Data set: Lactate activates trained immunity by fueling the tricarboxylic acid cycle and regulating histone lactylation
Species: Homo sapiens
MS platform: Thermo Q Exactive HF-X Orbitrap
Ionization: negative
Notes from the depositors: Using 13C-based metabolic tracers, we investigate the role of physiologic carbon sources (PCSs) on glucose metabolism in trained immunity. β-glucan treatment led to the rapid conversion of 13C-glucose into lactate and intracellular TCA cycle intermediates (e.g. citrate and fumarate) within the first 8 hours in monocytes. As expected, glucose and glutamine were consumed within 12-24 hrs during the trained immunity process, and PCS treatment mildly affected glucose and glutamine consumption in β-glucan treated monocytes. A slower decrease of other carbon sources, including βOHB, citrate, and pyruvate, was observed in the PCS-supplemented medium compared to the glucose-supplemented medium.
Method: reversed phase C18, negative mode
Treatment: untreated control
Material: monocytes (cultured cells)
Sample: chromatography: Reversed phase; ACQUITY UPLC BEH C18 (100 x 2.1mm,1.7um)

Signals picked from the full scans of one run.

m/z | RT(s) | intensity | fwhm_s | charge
105.020 | 737 | 1.4e4 | 3 | -
143.035 | 737 | 6.4e3 | 2 | -
100.934 | 738 | 4.3e4 | 2 | -
74.025 | 738 | 9.9e3 | 60 | -
95.025 | 738 | 6.9e3 | 119 | -
111.009 | 738 | 4.5e3 | 2 | -
100.934 | 738 | 4.2e4 | 1 | -
85.030 | 738 | 6.2e3 | 2 | -
143.035 | 739 | 6.5e3 | 1 | -
102.957 | 739 | 4.0e4 | 3 | -
112.052 | 739 | 1.2e5 | 1 | -
119.035 | 739 | 2.6e4 | 2 | -
100.934 | 739 | 3.8e4 | 1 | -
145.051 | 739 | 2.1e4 | 3 | -
114.990 | 739 | 6.5e3 | 4 | -
129.020 | 740 | 1.7e4 | 7 | -
151.062 | 740 | 7.0e3 | 5 | -
100.934 | 741 | 4.3e4 | 3 | -
114.990 | 741 | 7.1e3 | 4 | -
96.960 | 741 | 7.1e4 | 3 | -
85.030 | 741 | 6.1e3 | 6 | -
112.052 | 742 | 1.3e5 | 5 | -
88.041 | 742 | 3.0e4 | 8 | -
135.032 | 742 | 5.9e3 | 3 | -
111.020 | 742 | 3.7e4 | 7 | -
116.036 | 742 | 2.7e4 | 53 | -
130.051 | 742 | 2.0e4 | 90 | -
105.020 | 742 | 1.4e4 | 6 | -
143.035 | 742 | 8.3e3 | 7 | -
112.052 | 742 | 1.4e5 | 4 | -
110.976 | 742 | 1.0e5 | 10 | -
119.035 | 742 | 3.1e4 | 3 | -
142.051 | 742 | 2.5e4 | 26 | -
87.009 | 742 | 2.4e4 | 7 | -
145.051 | 742 | 2.2e4 | 3 | -
99.009 | 742 | 8.4e3 | 4 | -
157.087 | 742 | 6.0e3 | 224 | -
102.957 | 744 | 4.5e4 | 6 | -
100.934 | 744 | 4.2e4 | 5 | -
126.031 | 744 | 3.3e4 | 17 | -
121.030 | 744 | 2.8e4 | 49 | -
129.020 | 744 | 1.6e4 | 1 | -
116.072 | 744 | 2.2e4 | 14 | -
147.030 | 744 | 1.1e4 | 12 | -
111.020 | 745 | 3.5e4 | 4 | -
128.036 | 745 | 2.6e4 | 2 | -
108.997 | 745 | 2.2e4 | 17 | -
135.032 | 745 | 5.9e3 | 2 | -
99.009 | 745 | 8.1e3 | 3 | -
145.051 | 746 | 2.0e4 | 2 | -
122.025 | 746 | 3.6e4 | 9 | -
119.035 | 746 | 3.0e4 | 3 | -
114.990 | 746 | 6.3e3 | 3 | -
143.035 | 746 | 5.7e3 | 2 | -
105.020 | 747 | 1.4e4 | 2 | -
96.960 | 748 | 7.0e4 | 3 | -
145.051 | 748 | 2.0e4 | 2 | -
114.990 | 748 | 6.2e3 | 2 | -
111.020 | 748 | 3.3e4 | 1 | -
127.015 | 749 | 3.0e4 | 3 | 1
151.062 | 749 | 7.4e3 | 5 | -
135.032 | 749 | 6.4e3 | 7 | -
85.030 | 749 | 6.1e3 | 5 | -
102.957 | 749 | 4.6e4 | 4 | -
101.025 | 749 | 2.0e4 | 7 | -
134.048 | 749 | 1.7e4 | 17 | -
105.020 | 749 | 1.3e4 | 3 | -
95.025 | 749 | 6.8e3 | 27 | -
112.052 | 750 | 1.3e5 | 5 | -
100.934 | 750 | 4.0e4 | 2 | -
115.921 | 750 | 3.6e4 | 5 | -
88.041 | 750 | 2.8e4 | 8 | -
112.984 | 750 | 7.6e3 | 7 | -
126.881 | 750 | 4.7e3 | 35 | -
116.921 | 750 | 4.6e3 | 57 | -
119.035 | 750 | 2.8e4 | 4 | -
113.989 | 750 | 1.8e4 | 3 | -
143.035 | 751 | 7.5e3 | 10 | -
151.062 | 751 | 7.0e3 | 2 | -
100.934 | 751 | 4.0e4 | 10 | -
87.009 | 751 | 2.4e4 | 18 | -
114.990 | 751 | 6.2e3 | 2 | -
85.030 | 751 | 5.5e3 | 2 | -
108.997 | 753 | 2.2e4 | 5 | -
127.015 | 753 | 3.2e4 | 4 | -
119.035 | 753 | 2.6e4 | 2 | -
129.020 | 753 | 1.6e4 | 12 | -
85.030 | 753 | 5.7e3 | 2 | -
145.051 | 754 | 1.9e4 | 6 | -
135.032 | 754 | 4.8e3 | 2 | -
99.926 | 754 | 5.1e3 | 55 | -
102.957 | 755 | 4.8e4 | 7 | -
105.020 | 755 | 1.4e4 | 4 | -
111.020 | 755 | 3.4e4 | 4 | -
96.960 | 755 | 7.2e4 | 2 | -
115.921 | 755 | 3.9e4 | 6 | -
135.032 | 755 | 4.6e3 | 1 | -
105.020 | 756 | 1.3e4 | 2 | -
114.990 | 756 | 6.3e3 | 2 | -
119.035 | 756 | 2.8e4 | 5 | -
130.088 | 756 | 3.0e4 | 38 | -
84.991 | 756 | 1.1e4 | 17 | -
110.976 | 757 | 9.3e4 | 4 | -
96.960 | 757 | 7.1e4 | 1 | -
135.032 | 757 | 5.9e3 | 4 | -
85.030 | 757 | 5.4e3 | 1 | -
102.957 | 757 | 5.1e4 | 1 | -
101.025 | 757 | 2.2e4 | 4 | 1
134.048 | 757 | 1.7e4 | 10 | 1
142.051 | 758 | 2.5e4 | 12 | -
99.009 | 758 | 1.7e4 | 8 | -
129.937 | 758 | 5.7e3 | 59 | -
112.052 | 758 | 1.5e5 | 12 | -
96.960 | 758 | 6.9e4 | 2 | -
111.020 | 758 | 3.7e4 | 3 | -
72.993 | 758 | 6.8e3 | 37 | -
108.997 | 759 | 2.4e4 | 5 | -
71.014 | 759 | 5.4e3 | 3 | -
114.990 | 759 | 7.0e3 | 3 | -
105.020 | 759 | 1.4e4 | 3 | -
96.960 | 760 | 7.1e4 | 2 | -
119.035 | 760 | 3.0e4 | 10 | -
111.020 | 761 | 3.5e4 | 6 | -
127.015 | 761 | 3.3e4 | 8 | -
101.025 | 761 | 2.0e4 | 4 | -
115.921 | 761 | 3.7e4 | 1 | -
105.020 | 761 | 1.4e4 | 3 | -
151.062 | 761 | 8.4e3 | 9 | -
102.957 | 761 | 5.3e4 | 4 | -
129.020 | 761 | 1.5e4 | 7 | -
92.928 | 761 | 8.8e3 | 24 | -
100.934 | 762 | 4.3e4 | 3 | -
71.014 | 762 | 5.2e3 | 2 | -
135.032 | 762 | 5.1e3 | 6 | -
141.020 | 762 | 6.5e3 | 8 | -
96.960 | 763 | 7.1e4 | 2 | -
115.921 | 763 | 3.3e4 | 3 | -
105.020 | 764 | 1.4e4 | 1 | -
75.009 | 764 | 9.0e4 | 1 | -
122.025 | 764 | 3.8e4 | 37 | -
153.004 | 764 | 9.2e3 | 13 | -
99.009 | 764 | 8.7e3 | 5 | -
114.990 | 764 | 7.4e3 | 5 | -
71.014 | 764 | 6.7e3 | 5 | -
96.960 | 765 | 7.1e4 | 1 | -
100.934 | 765 | 4.0e4 | 2 | -
126.031 | 765 | 3.4e4 | 43 | -
134.048 | 765 | 1.7e4 | 6 | -
97.012 | 765 | 8.9e3 | 30 | -
91.004 | 765 | 5.2e3 | 12 | -
75.009 | 765 | 8.4e4 | 3 | -
115.921 | 766 | 3.6e4 | 6 | -
129.020 | 766 | 1.4e4 | 2 | -
114.990 | 766 | 7.0e3 | 2 | -
151.062 | 766 | 6.9e3 | 4 | -
100.934 | 766 | 4.2e4 | 3 | -
135.032 | 766 | 5.7e3 | 1 | -
76.970 | 766 | 5.0e3 | 25 | -
112.052 | 767 | 1.2e5 | 3 | -
102.957 | 767 | 6.1e4 | 8 | -
129.976 | 767 | 3.0e4 | 25 | -
104.954 | 767 | 1.9e4 | 1 | -
111.020 | 768 | 3.6e4 | 10 | -
99.007 | 768 | 2.4e4 | 9 | -
126.905 | 768 | 9.9e3 | 4 | -
118.041 | 768 | 8.1e3 | 8 | -
94.925 | 768 | 5.3e3 | 32 | -
112.052 | 768 | 1.3e5 | 3 | -
128.036 | 768 | 3.1e4 | 7 | -
84.991 | 768 | 1.1e4 | 9 | -
123.012 | 768 | 6.4e3 | 35 | -
96.960 | 768 | 1.0e5 | 1 | -
104.954 | 768 | 1.8e4 | 3 | -
75.009 | 768 | 9.2e4 | 4 | -
105.020 | 768 | 1.5e4 | 3 | -
127.015 | 769 | 3.2e4 | 64 | -
88.041 | 769 | 2.8e4 | 7 | -
108.997 | 769 | 2.2e4 | 10 | -
119.947 | 769 | 1.1e4 | 24 | -
115.997 | 769 | 4.5e3 | 7 | -
114.990 | 769 | 7.0e3 | 2 | -
142.997 | 769 | 4.9e3 | 15 | -
129.976 | 769 | 4.1e4 | 2 | -
151.062 | 769 | 6.2e3 | 1 | -
146.966 | 770 | 3.6e4 | 2 | -
122.907 | 770 | 1.5e4 | 2 | -
135.032 | 770 | 6.3e3 | 8 | -
98.965 | 770 | 1.3e4 | 1 | -
154.919 | 770 | 6.0e3 | 6 | -
145.051 | 770 | 4.4e4 | 3 | 1
149.009 | 770 | 4.1e4 | 1 | -
98.956 | 770 | 2.1e4 | 2 | -
73.030 | 771 | 5.7e3 | 4 | -
110.986 | 771 | 4.5e4 | 2 | 1
149.010 | 771 | 5.1e4 | 2 | 1
145.051 | 771 | 4.0e4 | 4 | 1
98.956 | 772 | 3.1e4 | 3 | -
154.934 | 772 | 2.2e4 | 17 | -
129.020 | 772 | 2.2e4 | 5 | -
105.020 | 772 | 2.2e4 | 3 | -
